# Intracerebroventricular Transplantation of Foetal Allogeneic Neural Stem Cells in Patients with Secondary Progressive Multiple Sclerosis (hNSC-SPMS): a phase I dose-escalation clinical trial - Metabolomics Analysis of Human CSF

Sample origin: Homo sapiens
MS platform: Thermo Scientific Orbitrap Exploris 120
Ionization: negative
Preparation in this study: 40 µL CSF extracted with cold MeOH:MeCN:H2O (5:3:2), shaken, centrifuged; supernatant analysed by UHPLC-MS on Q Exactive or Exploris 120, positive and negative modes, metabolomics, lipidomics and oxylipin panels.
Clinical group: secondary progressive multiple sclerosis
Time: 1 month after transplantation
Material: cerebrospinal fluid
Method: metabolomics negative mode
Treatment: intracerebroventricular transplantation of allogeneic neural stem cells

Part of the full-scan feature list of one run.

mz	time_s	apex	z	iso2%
627.207	33	7.1e4	-	-
439.563	33	7.0e4	-	-
245.940	33	6.7e4	-	-
432.126	33	6.5e4	-	-
242.067	34	1.8e5	-	-
118.942	34	1.1e5	-	-
302.052	34	9.6e4	-	-
203.023	34	9.0e4	-	-
109.041	34	6.6e4	-	-
291.945	34	6.5e4	-	-
182.960	34	6.2e4	-	-
134.047	34	6.0e4	-	-
87.009	34	3.2e5	-	-
254.949	34	1.0e5	-	-
275.008	34	6.1e4	-	-
184.955	34	1.1e6	1	4
345.905	34	2.3e5	-	-
115.051	34	1.5e5	-	-
329.941	34	1.2e5	-	-
185.955	34	1.2e5	-	-
166.040	34	7.9e4	-	-
447.959	34	7.0e4	-	-
367.886	34	6.3e4	-	-
256.940	34	6.3e4	-	-
521.643	34	5.9e4	-	-
124.040	34	5.9e4	-	-
290.945	35	7.3e5	-	-
203.947	35	4.6e5	-	-
310.969	35	4.3e5	-	-
213.002	35	3.8e5	-	-
196.885	35	2.9e5	-	-
293.943	35	2.2e5	1	-
405.029	35	1.9e5	-	-
326.934	35	1.4e5	-	-
86.025	35	1.3e5	-	-
440.961	35	1.1e5	-	-
140.965	35	9.1e4	-	-
443.872	35	6.2e4	-	-
330.938	35	6.1e4	-	-
178.963	35	6.0e4	-	-
288.988	35	1.3e6	1	2
246.939	35	1.1e6	1	37
202.950	35	6.5e5	-	-
435.045	35	4.8e5	-	-
273.010	35	2.9e5	-	-
438.966	35	2.7e5	-	-
204.945	35	2.5e5	-	-
247.937	35	2.4e5	-	-
85.029	35	2.3e5	-	-
439.964	35	2.0e5	-	-
292.945	35	1.9e5	-	-
293.045	35	1.8e5	-	-
328.943	35	1.6e5	-	-
168.999	35	1.5e5	-	-
157.087	35	1.0e5	-	-
274.972	35	9.7e4	-	-
101.061	35	9.7e4	-	-
310.953	35	8.0e4	-	-
178.951	35	7.7e4	-	-
461.146	35	7.5e4	-	-
294.940	35	7.1e4	-	-
116.949	35	6.2e4	-	-
240.896	35	6.1e4	-	-
460.948	35	6.0e4	-	-
353.899	35	5.8e4	-	-
344.907	35	3.4e5	-	-
346.902	35	1.7e5	-	-
196.923	35	1.2e5	-	-
366.889	35	9.8e4	-	-
442.874	35	9.5e4	-	-
194.927	35	1.2e6	-	-
248.978	35	3.1e5	-	-
406.992	35	2.1e5	-	-
304.898	35	1.1e5	-	-
425.003	35	9.8e4	-	-
536.934	35	9.0e4	-	-
97.959	35	7.9e4	-	-
176.981	35	6.5e4	-	-
237.007	36	4.9e5	-	-
135.895	36	4.9e5	-	-
254.982	36	3.8e5	-	-
264.943	36	3.1e5	-	-
132.900	36	2.4e5	-	-
137.892	36	1.9e5	-	-
420.994	36	1.2e5	-	-
250.976	36	9.3e4	-	-
265.903	36	9.0e4	-	-
181.900	36	7.2e4	-	-
436.048	36	7.0e4	-	-
116.973	36	6.4e4	-	-
283.914	36	8.6e5	-	-
98.956	36	4.3e5	-	-
154.919	36	4.2e5	-	-
303.083	36	3.9e5	-	-
178.905	36	3.9e5	-	-
285.911	36	3.5e5	-	-
210.029	36	2.4e5	-	-
188.856	36	2.2e5	-	-
145.014	36	2.0e5	-	-
192.958	36	1.8e5	-	-
264.905	36	1.7e5	-	-
285.073	36	1.6e5	-	-
294.993	36	1.4e5	-	-
217.016	36	1.4e5	-	-
188.056	36	1.3e5	-	-
170.833	36	1.2e5	-	-
170.884	36	1.1e5	-	-
98.964	36	1.0e5	-	-
271.057	36	1.0e5	-	-
189.854	36	9.4e4	-	-
140.967	36	8.3e4	-	-
216.909	36	4.4e5	-	-
260.078	36	4.2e5	-	-
206.860	36	2.6e5	-	-
208.857	36	1.8e5	-	-
78.959	36	1.8e5	-	-
266.940	36	1.7e5	-	-
93.021	36	1.4e5	-	-
207.015	36	1.2e5	-	-
168.914	36	1.2e5	-	-
261.073	36	1.1e5	-	-
182.898	36	1.1e5	-	-
220.916	36	1.0e5	-	-
266.902	36	9.5e4	-	-
268.851	36	9.1e4	-	-
154.906	36	8.2e4	-	-
286.909	37	3.0e5	-	-
209.030	37	2.7e5	-	-
130.999	37	2.2e5	-	-
302.099	37	1.6e5	-	-
158.939	37	1.2e5	-	-
189.004	37	1.1e5	-	-
180.901	37	1.1e5	-	-
354.876	37	6.9e4	-	-
164.838	37	1.1e6	-	-
85.029	37	6.1e5	-	-
205.035	37	3.6e5	-	-
132.937	37	2.9e5	-	-
558.168	37	2.9e5	1	-
179.903	37	2.6e5	-	-
154.999	37	2.1e5	-	-
197.808	37	2.1e5	-	-
307.115	37	1.5e5	-	-
515.993	37	1.4e5	-	-
156.916	37	1.2e5	-	-
233.047	37	1.2e5	-	-
180.902	37	9.7e4	-	-
228.842	37	7.6e4	-	-
84.009	37	7.5e4	-	-
289.116	37	7.4e4	-	-
275.125	37	6.6e4	-	-
88.988	37	3.0e5	-	-
133.014	37	2.6e5	-	-
481.660	37	2.6e5	2	-
838.006	37	2.6e5	-	-
333.059	37	2.3e5	-	-
189.040	37	2.2e5	-	-
174.041	37	2.2e5	-	-
195.811	37	2.0e5	-	-
128.035	37	1.7e5	-	-
290.088	37	1.5e5	-	-
719.149	37	1.3e5	-	-
599.194	37	1.2e5	-	-
344.075	37	1.2e5	-	-
517.990	37	8.1e4	-	-
784.337	37	7.5e4	-	-
91.029	37	6.5e4	-	-
840.322	37	5.9e4	-	-
274.104	37	1.1e6	1	-
497.093	37	8.8e5	1	-
573.108	37	3.7e5	1	-
197.022	37	2.4e5	-	-
241.012	37	2.3e5	-	-
259.022	37	2.2e5	-	-
146.046	37	1.9e5	-	-
248.024	37	1.7e5	-	-
98.967	37	1.3e5	-	-
355.088	37	1.2e5	-	-
153.869	37	1.2e5	-	-
245.114	37	1.1e5	-	-
838.506	37	8.5e4	2	-
515.326	37	6.5e4	-	-
85.029	38	6.0e5	-	-
267.072	38	5.2e5	-	-
96.970	38	4.4e5	-	-
80.975	38	2.1e5	-	-
498.325	38	1.9e5	-	-
839.336	38	1.9e5	-	-
785.667	38	1.3e5	-	-
230.067	38	1.2e5	-	-
835.344	38	1.1e5	-	-
204.033	38	1.1e5	-	-
123.949	38	1.1e5	-	-
632.205	38	9.9e4	-	-
261.029	38	9.8e4	-	-
498.991	38	9.0e4	-	-
72.993	38	8.1e4	-	-
331.480	38	7.5e4	-	-
229.012	38	6.8e4	-	-
113.013	38	6.3e4	-	-
